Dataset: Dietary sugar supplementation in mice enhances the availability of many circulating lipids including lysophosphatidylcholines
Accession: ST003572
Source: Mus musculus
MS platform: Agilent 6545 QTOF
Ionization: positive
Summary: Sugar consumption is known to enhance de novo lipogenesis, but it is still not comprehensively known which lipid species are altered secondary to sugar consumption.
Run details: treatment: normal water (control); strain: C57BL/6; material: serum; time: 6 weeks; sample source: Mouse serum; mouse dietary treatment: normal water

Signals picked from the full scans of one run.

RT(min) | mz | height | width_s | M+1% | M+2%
24.25 | 274.3 | 5.5e2 | 8 | - | -
24.25 | 774.7 | 3.8e2 | 6 | - | -
24.26 | 962.9 | 1.4e3 | 3 | - | -
24.27 | 314.3 | 4.9e2 | 7 | - | -
24.27 | 746.7 | 4.7e2 | 3 | - | -
24.27 | 963.9 | 1.6e3 | 3 | 42 | -
24.27 | 988.9 | 1.5e3 | 3 | 96 | -
24.27 | 1055.9 | 7.6e2 | 5 | 84 | -
24.27 | 1143.0 | 6.3e2 | 4 | - | -
24.27 | 1648.4 | 5.9e2 | 3 | 86 | -
24.28 | 886.8 | 1.5e3 | 6 | 68 | -
24.28 | 438.4 | 4.5e2 | 4 | - | -
24.29 | 702.6 | 3.3e2 | 3 | - | -
24.30 | 937.8 | 1.5e3 | 5 | 23 | -
24.31 | 980.9 | 1.3e3 | 5 | 67 | -
24.31 | 936.9 | 1.2e3 | 5 | 61 | 28
24.31 | 1006.9 | 7.7e2 | 5 | 76 | -
24.31 | 700.4 | 3.3e2 | 3 | - | -
24.32 | 909.8 | 1.6e3 | 4 | - | -
24.32 | 711.5 | 1.1e3 | 6 | 63 | -
24.32 | 1026.9 | 1.0e3 | 6 | 76 | -
24.32 | 1014.9 | 8.9e2 | 5 | 71 | -
24.32 | 935.8 | 4.9e2 | 3 | - | -
24.32 | 915.8 | 4.4e2 | 2 | - | -
24.32 | 994.9 | 4.2e2 | 4 | 97 | -
24.32 | 962.9 | 1.3e3 | 5 | - | -
24.32 | 381.4 | 1.1e3 | 6 | - | -
24.32 | 283.3 | 1.0e3 | 3 | - | -
24.32 | 883.8 | 9.0e2 | 4 | 52 | -
24.32 | 721.6 | 8.8e2 | 5 | 47 | -
24.32 | 744.6 | 6.3e2 | 5 | - | -
24.32 | 1145.0 | 4.2e2 | 6 | - | -
24.32 | 1041.0 | 3.8e2 | 5 | - | -
24.32 | 780.6 | 2.7e2 | 2 | - | -
24.33 | 678.6 | 1.6e3 | 3 | 50 | -
24.33 | 487.4 | 5.0e2 | 10 | - | -
24.33 | 731.6 | 3.9e2 | 4 | - | -
24.33 | 478.4 | 3.6e2 | 5 | - | -
24.34 | 747.6 | 7.4e2 | 4 | 68 | -
24.34 | 1032.9 | 5.0e2 | 4 | 81 | -
24.34 | 722.6 | 3.6e2 | 7 | - | -
24.35 | 283.3 | 1.2e3 | 3 | - | -
24.36 | 765.6 | 4.0e2 | 9 | - | -
24.37 | 982.9 | 4.0e2 | 3 | - | -
24.37 | 256.3 | 1.1e3 | 12 | - | -
24.37 | 687.6 | 8.4e2 | 5 | - | -
24.37 | 688.6 | 7.0e2 | 3 | - | -
24.37 | 731.6 | 4.4e2 | 3 | - | -
24.37 | 792.6 | 3.1e2 | 8 | - | -
24.38 | 892.8 | 1.1e3 | 6 | 58 | -
24.38 | 945.9 | 3.2e2 | 5 | - | -
24.39 | 687.6 | 1.1e3 | 3 | 63 | -
24.39 | 1294.1 | 5.6e2 | 2 | 101 | -
24.39 | 866.8 | 5.0e2 | 7 | 62 | -
24.39 | 730.6 | 3.5e2 | 2 | - | -
24.39 | 526.4 | 3.2e2 | 4 | - | -
24.40 | 918.9 | 7.6e2 | 8 | 68 | -
24.40 | 239.2 | 2.9e2 | 3 | - | -
24.41 | 305.2 | 1.2e3 | 5 | - | -
24.41 | 151.1 | 8.3e2 | 3 | - | -
24.41 | 908.6 | 3.3e2 | 6 | - | -
24.42 | 207.2 | 1.2e3 | 6 | - | -
24.42 | 283.3 | 1.0e3 | 4 | - | -
24.42 | 150.1 | 8.8e2 | 6 | - | -
24.42 | 991.9 | 8.0e2 | 4 | 76 | -
24.42 | 255.2 | 7.3e2 | 6 | - | -
24.42 | 204.2 | 6.2e2 | 5 | - | -
24.42 | 218.2 | 4.7e2 | 6 | - | -
24.42 | 913.8 | 4.5e2 | 14 | - | -
24.42 | 286.3 | 3.7e2 | 3 | - | -
24.42 | 395.4 | 3.1e2 | 3 | - | -
24.43 | 159.1 | 1.1e3 | 5 | - | -
24.43 | 944.9 | 5.0e2 | 6 | - | -
24.43 | 737.7 | 4.3e2 | 5 | - | -
24.43 | 736.7 | 4.1e2 | 5 | - | -
24.43 | 301.3 | 3.7e2 | 5 | - | -
24.44 | 179.2 | 1.5e3 | 6 | - | -
24.44 | 221.2 | 1.5e3 | 5 | - | -
24.44 | 235.2 | 1.2e3 | 6 | - | -
24.44 | 231.2 | 8.8e2 | 6 | - | -
24.44 | 1315.2 | 7.9e2 | 4 | 92 | -
24.44 | 647.6 | 6.8e2 | 4 | 43 | -
24.44 | 429.4 | 4.2e2 | 8 | - | -
24.44 | 246.2 | 3.9e2 | 4 | - | -
24.45 | 205.2 | 1.8e3 | 6 | 22 | -
24.45 | 261.3 | 1.5e3 | 5 | 21 | -
24.45 | 313.3 | 1.4e3 | 5 | 27 | -
24.45 | 285.3 | 9.5e2 | 6 | - | -
24.45 | 187.1 | 9.2e2 | 7 | - | -
24.45 | 249.3 | 5.3e2 | 7 | - | -
24.45 | 367.3 | 5.3e2 | 12 | - | -
24.45 | 180.2 | 3.7e2 | 4 | - | -
24.45 | 327.3 | 3.6e2 | 5 | - | -
24.46 | 387.4 | 1.1e3 | 6 | - | -
24.46 | 173.1 | 9.2e2 | 5 | - | -
24.46 | 271.2 | 8.7e2 | 6 | - | -
24.46 | 299.3 | 8.4e2 | 8 | - | -
24.46 | 230.2 | 7.5e2 | 5 | - | -
24.46 | 241.2 | 4.1e2 | 6 | - | -
24.47 | 151.1 | 1.6e3 | 5 | - | -
24.47 | 220.2 | 5.3e2 | 5 | - | -
24.47 | 810.8 | 3.9e2 | 2 | - | -
24.47 | 836.8 | 1.1e3 | 3 | 64 | -
24.48 | 880.7 | 3.7e2 | 3 | - | -
24.49 | 565.6 | 4.3e2 | 5 | - | -
24.50 | 1045.0 | 2.9e2 | 2 | - | -
24.51 | 972.9 | 4.9e2 | 12 | 77 | -
24.52 | 715.6 | 3.5e2 | 12 | - | -
24.52 | 688.6 | 2.7e2 | 4 | - | -
24.52 | 946.9 | 8.2e2 | 4 | 82 | -
24.52 | 1346.2 | 7.7e2 | 5 | 118 | -
24.53 | 867.8 | 3.4e2 | 3 | - | -
24.54 | 976.9 | 1.8e3 | 5 | 65 | -
24.54 | 880.8 | 1.7e3 | 4 | 67 | 22
24.54 | 1002.9 | 1.4e3 | 5 | 77 | -
24.54 | 723.6 | 1.4e3 | 5 | 71 | -
24.54 | 950.9 | 1.2e3 | 4 | 60 | -
24.54 | 1017.0 | 5.7e2 | 10 | - | -
24.54 | 1043.0 | 4.8e2 | 5 | 100 | -
24.54 | 701.6 | 4.4e2 | 4 | - | -
24.54 | 1055.0 | 3.3e2 | 3 | - | -
24.55 | 1034.9 | 1.2e3 | 5 | 77 | -
24.55 | 984.9 | 1.1e3 | 4 | 69 | 26
24.55 | 1029.0 | 8.5e2 | 6 | 82 | -
24.55 | 990.9 | 7.8e2 | 5 | 77 | -
24.55 | 990.9 | 5.3e2 | 7 | - | -
24.55 | 1049.0 | 5.0e2 | 4 | 86 | -
24.55 | 969.8 | 4.6e2 | 4 | - | -
24.55 | 1372.2 | 4.3e2 | 2 | 88 | -
24.55 | 998.9 | 3.5e2 | 4 | 89 | -
24.55 | 919.8 | 3.4e2 | 3 | - | -
24.56 | 943.8 | 7.3e2 | 5 | 55 | -
24.56 | 893.8 | 3.7e2 | 3 | - | -
24.56 | 239.2 | 3.3e2 | 4 | - | -
24.56 | 937.8 | 2.9e2 | 2 | - | -
24.56 | 1008.9 | 1.8e3 | 4 | 76 | -
24.56 | 1022.9 | 6.3e2 | 6 | 69 | -
24.56 | 700.4 | 3.8e2 | 6 | - | -
24.56 | 805.5 | 3.4e2 | 4 | - | -
24.56 | 744.5 | 3.3e2 | 6 | - | -
24.59 | 482.4 | 4.2e2 | 33 | - | -
24.59 | 722.5 | 3.0e2 | 3 | - | -
24.59 | 257.3 | 2.8e2 | 3 | - | -
24.60 | 877.8 | 3.6e2 | 4 | - | -
24.60 | 239.2 | 3.4e2 | 9 | - | -
24.61 | 744.7 | 8.5e2 | 2 | 61 | -
24.61 | 686.6 | 1.2e3 | 4 | - | -
24.61 | 1348.2 | 5.1e2 | 4 | - | -
24.61 | 1334.2 | 5.1e2 | 4 | 97 | -
24.61 | 655.6 | 3.7e2 | 5 | - | -
24.61 | 1056.9 | 3.7e2 | 11 | - | -
24.61 | 894.8 | 3.1e2 | 3 | - | -
24.61 | 864.5 | 2.9e2 | 2 | - | -
24.62 | 836.6 | 3.1e2 | 9 | - | -
24.62 | 902.9 | 3.1e2 | 4 | - | -
24.63 | 876.8 | 4.7e2 | 6 | - | -
24.64 | 1349.2 | 7.0e2 | 4 | 55 | -
24.65 | 1053.9 | 6.9e2 | 5 | 75 | -
24.65 | 920.9 | 6.1e2 | 6 | - | -
24.65 | 1055.9 | 5.5e2 | 6 | - | -
24.65 | 381.4 | 5.4e2 | 8 | - | -
24.65 | 670.6 | 4.0e2 | 3 | - | -
24.66 | 654.6 | 8.2e2 | 5 | - | -
24.66 | 1010.9 | 7.1e2 | 12 | 71 | -
24.66 | 651.6 | 4.6e2 | 3 | - | -
24.66 | 766.5 | 3.1e2 | 4 | - | -
24.66 | 940.9 | 1.3e3 | 11 | 56 | -
24.66 | 707.7 | 8.8e2 | 5 | 39 | -
24.66 | 984.9 | 6.1e2 | 7 | - | -
24.66 | 952.8 | 3.7e2 | 5 | - | -
24.66 | 678.5 | 3.5e2 | 4 | - | -
24.66 | 372.4 | 3.4e2 | 3 | - | -
24.67 | 706.7 | 1.1e3 | 5 | - | -
24.67 | 980.6 | 3.0e2 | 9 | - | -
24.67 | 945.8 | 2.9e2 | 3 | - | -
24.71 | 1014.0 | 4.7e2 | 4 | - | -
24.71 | 591.6 | 4.5e2 | 4 | - | -
24.71 | 788.5 | 2.9e2 | 6 | - | -
24.72 | 948.9 | 1.0e3 | 5 | 63 | -
24.72 | 908.9 | 9.1e2 | 5 | 78 | -
24.72 | 838.8 | 9.1e2 | 5 | 73 | -
24.72 | 943.9 | 8.9e2 | 6 | - | -
24.72 | 921.8 | 8.3e2 | 4 | 71 | -
24.72 | 869.8 | 5.5e2 | 4 | - | -
24.73 | 1001.0 | 1.2e3 | 5 | 64 | 30
24.73 | 895.8 | 8.1e2 | 4 | 66 | -
24.73 | 1013.0 | 7.4e2 | 7 | - | -
24.73 | 565.6 | 5.9e2 | 5 | - | -
24.73 | 699.6 | 5.8e2 | 4 | - | -
24.73 | 1032.0 | 4.5e2 | 7 | - | -
24.73 | 1350.2 | 4.0e2 | 2 | 87 | -
24.74 | 974.9 | 1.5e3 | 5 | 61 | 21
24.74 | 593.6 | 5.5e2 | 3 | - | -
24.75 | 942.9 | 1.0e3 | 8 | - | -
24.75 | 284.3 | 5.7e2 | 69 | - | -
24.76 | 1063.0 | 5.8e2 | 5 | 90 | -
24.76 | 1031.0 | 4.4e2 | 8 | - | -
24.76 | 1057.0 | 3.7e2 | 3 | - | -
24.76 | 992.9 | 1.9e3 | 5 | 67 | -
24.76 | 1005.0 | 5.6e2 | 5 | - | -
24.76 | 1018.9 | 4.0e2 | 4 | - | -
24.77 | 673.6 | 1.3e3 | 7 | 50 | -
24.77 | 163.1 | 8.6e2 | 6 | - | -
24.77 | 1319.2 | 7.2e2 | 3 | 103 | -
24.77 | 651.6 | 5.9e2 | 5 | 60 | -
24.77 | 689.6 | 5.0e2 | 5 | - | -
24.77 | 387.4 | 4.4e2 | 6 | - | -
24.77 | 207.2 | 3.9e2 | 5 | - | -
24.77 | 969.9 | 3.5e2 | 4 | - | -
24.77 | 159.1 | 3.2e2 | 3 | - | -
24.78 | 966.9 | 1.4e3 | 5 | 76 | -
24.78 | 189.2 | 1.0e3 | 6 | - | -
24.78 | 287.3 | 8.4e2 | 8 | - | -
24.78 | 273.3 | 6.3e2 | 7 | - | -
24.78 | 165.2 | 5.8e2 | 7 | - | -
24.78 | 1037.0 | 5.3e2 | 7 | 60 | -
24.78 | 177.2 | 3.7e2 | 6 | - | -
24.79 | 201.2 | 6.6e2 | 7 | - | -
24.79 | 151.1 | 4.5e2 | 5 | - | -
24.80 | 215.2 | 1.3e3 | 7 | - | -
24.80 | 259.2 | 1.1e3 | 6 | - | -
24.80 | 247.2 | 9.9e2 | 6 | - | -
24.80 | 203.2 | 8.8e2 | 7 | - | -
24.80 | 217.2 | 8.4e2 | 6 | - | -
24.80 | 229.2 | 8.4e2 | 7 | - | -
24.80 | 261.3 | 4.0e2 | 5 | - | -
24.80 | 473.4 | 3.6e2 | 9 | - | -
24.80 | 849.5 | 3.6e2 | 3 | - | -
24.80 | 235.2 | 3.1e2 | 4 | - | -
24.81 | 386.4 | 1.4e3 | 7 | - | -
24.81 | 257.2 | 1.4e3 | 6 | - | -
24.81 | 243.2 | 1.4e3 | 8 | 28 | -
24.81 | 233.2 | 7.7e2 | 7 | - | -
24.81 | 193.2 | 7.0e2 | 7 | - | -
24.81 | 205.2 | 5.8e2 | 6 | - | -
24.81 | 737.7 | 4.8e2 | 5 | - | -
24.81 | 179.2 | 4.7e2 | 6 | - | -
24.81 | 245.2 | 6.3e2 | 7 | - | -
24.81 | 792.6 | 4.8e2 | 96 | - | -
24.82 | 219.2 | 7.9e2 | 7 | - | -
24.82 | 313.3 | 4.5e2 | 6 | - | -
24.82 | 285.3 | 3.2e2 | 4 | - | -
24.83 | 878.9 | 5.9e2 | 5 | 57 | -
24.83 | 994.9 | 5.0e2 | 9 | - | -
24.83 | 663.5 | 3.7e2 | 8 | - | -
24.83 | 647.6 | 3.4e2 | 4 | - | -
24.84 | 162.1 | 6.7e2 | 6 | - | -
24.85 | 690.6 | 1.1e3 | 15 | - | -
24.85 | 904.9 | 5.6e2 | 5 | - | -
24.85 | 1213.0 | 5.4e2 | 7 | 82 | -
24.86 | 1272.2 | 1.7e3 | 4 | 94 | -
24.86 | 1227.1 | 4.4e2 | 5 | 74 | -
24.86 | 968.9 | 6.2e2 | 11 | 82 | -
24.87 | 943.9 | 4.1e2 | 2 | - | -
24.88 | 445.4 | 4.0e2 | 11 | - | -
24.88 | 864.5 | 3.1e2 | 10 | - | -
24.91 | 239.2 | 6.1e2 | 12 | - | -
24.93 | 1015.0 | 1.8e3 | 6 | 79 | 30
24.93 | 970.9 | 8.7e2 | 5 | 74 | -
24.93 | 897.8 | 7.1e2 | 5 | 58 | -
24.93 | 1041.0 | 5.9e2 | 5 | 55 | -
24.93 | 619.6 | 4.9e2 | 5 | - | -
24.93 | 949.9 | 3.6e2 | 10 | - | -
24.93 | 722.5 | 3.1e2 | 10 | - | -
24.93 | 744.5 | 2.8e2 | 13 | - | -
24.94 | 977.0 | 1.6e3 | 5 | 67 | 28
24.94 | 1003.0 | 1.2e3 | 7 | 80 | 28
24.94 | 682.7 | 1.2e3 | 5 | 48 | -
24.94 | 866.9 | 9.8e2 | 4 | 56 | -
24.94 | 936.9 | 9.5e2 | 5 | 52 | -
24.94 | 923.8 | 6.9e2 | 7 | 58 | -
24.94 | 1029.0 | 6.8e2 | 5 | 72 | -
24.94 | 593.6 | 5.2e2 | 4 | - | -
24.95 | 950.9 | 3.8e2 | 2 | - | -
24.97 | 1020.9 | 4.4e2 | 3 | 70 | -
24.97 | 257.3 | 3.6e2 | 2 | - | -
24.99 | 283.3 | 1.5e3 | 32 | - | -
24.99 | 980.6 | 3.5e2 | 29 | - | -
24.99 | 700.4 | 3.0e2 | 7 | - | -
25.00 | 836.6 | 3.4e2 | 8 | - | -
25.00 | 788.5 | 2.7e2 | 7 | - | -
25.01 | 239.2 | 5.2e2 | 6 | - | -
25.01 | 634.5 | 3.5e2 | 7 | - | -
25.02 | 906.9 | 4.3e2 | 5 | - | -
25.05 | 862.9 | 7.7e2 | 6 | - | -
25.05 | 864.5 | 3.1e2 | 4 | - | -
25.06 | 397.4 | 4.4e2 | 7 | - | -
25.08 | 515.4 | 1.2e3 | 25 | - | -
25.09 | 863.9 | 5.4e2 | 4 | - | -
25.10 | 526.4 | 3.8e2 | 19 | - | -
25.10 | 482.4 | 4.0e2 | 18 | - | -
25.10 | 672.4 | 3.8e2 | 34 | - | -
25.11 | 1019.0 | 4.9e2 | 6 | - | -
25.11 | 788.5 | 3.1e2 | 4 | - | -
25.12 | 1017.0 | 1.6e3 | 5 | 74 | -
25.12 | 239.2 | 5.9e2 | 8 | - | -
25.12 | 678.5 | 3.2e2 | 13 | - | -
25.13 | 972.9 | 7.5e2 | 6 | 85 | -
25.13 | 951.9 | 3.6e2 | 3 | - | -
25.13 | 212.2 | 3.2e2 | 3 | - | -
25.14 | 1005.0 | 7.5e2 | 5 | 74 | -
25.14 | 670.7 | 6.4e2 | 5 | 54 | -
25.14 | 529.4 | 6.2e2 | 33 | - | -
25.14 | 1031.0 | 6.2e2 | 6 | 81 | -
25.14 | 1043.0 | 5.4e2 | 6 | - | -
25.14 | 925.9 | 4.0e2 | 3 | - | -
25.16 | 370.4 | 1.7e3 | 5 | - | -
25.16 | 744.5 | 3.7e2 | 10 | - | -
25.16 | 691.6 | 3.0e2 | 9 | - | -
25.18 | 239.2 | 5.3e2 | 6 | - | -
25.18 | 908.6 | 3.0e2 | 4 | - | -
25.19 | 515.4 | 1.3e3 | 19 | - | -
25.25 | 656.4 | 3.2e2 | 12 | - | -
25.25 | 678.5 | 2.8e2 | 7 | - | -
25.26 | 805.5 | 3.1e2 | 10 | - | -
25.27 | 880.6 | 2.8e2 | 2 | - | -
25.28 | 488.4 | 3.8e2 | 22 | - | -
25.31 | 974.9 | 5.5e2 | 4 | 62 | -
25.31 | 1045.0 | 3.6e2 | 4 | - | -
25.31 | 1019.0 | 3.1e2 | 5 | - | -
25.35 | 948.9 | 4.2e2 | 3 | - | -
25.35 | 1263.2 | 3.6e2 | 4 | - | -
25.36 | 836.6 | 2.8e2 | 10 | - | -
25.38 | 1264.2 | 4.0e2 | 3 | - | -
25.38 | 952.6 | 2.8e2 | 4 | - | -
25.39 | 722.5 | 3.5e2 | 6 | - | -
25.41 | 478.4 | 4.9e2 | 75 | - | -
25.41 | 429.4 | 4.4e2 | 23 | - | -
25.42 | 820.5 | 3.2e2 | 13 | - | -
25.47 | 744.5 | 3.1e2 | 17 | - | -
25.50 | 980.6 | 2.9e2 | 5 | - | -
25.51 | 836.6 | 3.4e2 | 12 | - | -
25.52 | 690.6 | 3.1e2 | 5 | - | -
25.53 | 526.4 | 4.2e2 | 18 | - | -
25.57 | 283.3 | 1.2e3 | 3 | - | -
25.57 | 482.4 | 4.0e2 | 12 | - | -
25.58 | 239.2 | 4.7e2 | 7 | - | -
25.61 | 515.4 | 1.3e3 | 20 | - | -
25.61 | 672.4 | 3.1e2 | 11 | - | -
25.61 | 864.5 | 2.9e2 | 10 | - | -
25.62 | 488.4 | 3.4e2 | 19 | - | -
25.63 | 678.5 | 3.1e2 | 8 | - | -
25.64 | 744.5 | 2.8e2 | 7 | - | -
25.68 | 283.3 | 1.2e3 | 7 | - | -
25.68 | 438.4 | 3.5e2 | 5 | - | -
25.68 | 864.5 | 3.3e2 | 6 | - | -
25.69 | 239.2 | 4.7e2 | 6 | - | -
25.69 | 690.6 | 4.7e2 | 7 | - | -
25.72 | 700.4 | 3.2e2 | 18 | - | -
25.77 | 672.4 | 3.4e2 | 4 | - | -
25.80 | 482.4 | 2.8e2 | 3 | - | -
25.83 | 515.4 | 1.1e3 | 2 | - | -
25.87 | 283.3 | 1.0e3 | 8 | - | -
25.87 | 864.5 | 3.9e2 | 4 | - | -
25.88 | 239.2 | 5.3e2 | 29 | - | -
25.90 | 473.4 | 4.2e2 | 12 | - | -
25.92 | 864.5 | 2.8e2 | 4 | - | -
25.92 | 369.4 | 3.5e2 | 27 | - | -
25.93 | 908.6 | 3.5e2 | 11 | - | -
25.94 | 836.6 | 3.1e2 | 4 | - | -
25.96 | 980.6 | 3.4e2 | 7 | - | -
25.97 | 936.6 | 3.5e2 | 12 | - | -
26.02 | 672.4 | 3.6e2 | 11 | - | -
26.02 | 656.4 | 3.0e2 | 3 | - | -
26.02 | 283.3 | 1.2e3 | 17 | - | -
26.02 | 590.4 | 2.8e2 | 5 | - | -
26.04 | 515.4 | 1.2e3 | 2 | - | -
26.06 | 836.6 | 3.2e2 | 8 | - | -
26.07 | 515.4 | 1.2e3 | 7 | - | -
26.07 | 478.4 | 3.9e2 | 26 | - | -
26.11 | 526.4 | 3.4e2 | 5 | - | -
26.12 | 936.6 | 3.7e2 | 7 | - | -
26.14 | 908.6 | 3.1e2 | 3 | - | -
26.16 | 700.4 | 3.9e2 | 12 | - | -
26.21 | 672.4 | 3.2e2 | 15 | - | -
26.21 | 482.4 | 3.1e2 | 4 | - | -
26.32 | 515.4 | 1.4e3 | 14 | - | -
26.33 | 936.6 | 3.5e2 | 17 | - | -
26.33 | 678.5 | 2.8e2 | 4 | - | -
26.34 | 488.4 | 3.5e2 | 30 | - | -
26.34 | 482.4 | 3.1e2 | 12 | - | -
26.34 | 952.6 | 2.7e2 | 4 | - | -
26.35 | 283.3 | 9.9e2 | 6 | - | -
26.36 | 836.6 | 3.3e2 | 5 | - | -
26.36 | 980.6 | 3.2e2 | 8 | - | -
26.38 | 283.3 | 9.1e2 | 2 | - | -
26.38 | 239.2 | 5.2e2 | 21 | - | -
26.41 | 526.4 | 3.4e2 | 8 | - | -
26.43 | 672.4 | 3.1e2 | 9 | - | -
26.45 | 283.3 | 1.1e3 | 4 | - | -
26.46 | 369.4 | 5.9e2 | 9 | - | -
26.46 | 836.6 | 2.7e2 | 4 | - | -
26.48 | 478.4 | 4.5e2 | 33 | - | -
26.49 | 515.4 | 1.3e3 | 4 | - | -
26.49 | 283.3 | 9.1e2 | 2 | - | -
26.49 | 792.6 | 3.7e2 | 37 | - | -
26.54 | 820.5 | 3.5e2 | 6 | - | -
26.54 | 700.4 | 2.8e2 | 5 | - | -
26.55 | 526.4 | 3.8e2 | 9 | - | -
26.55 | 836.6 | 3.3e2 | 10 | - | -
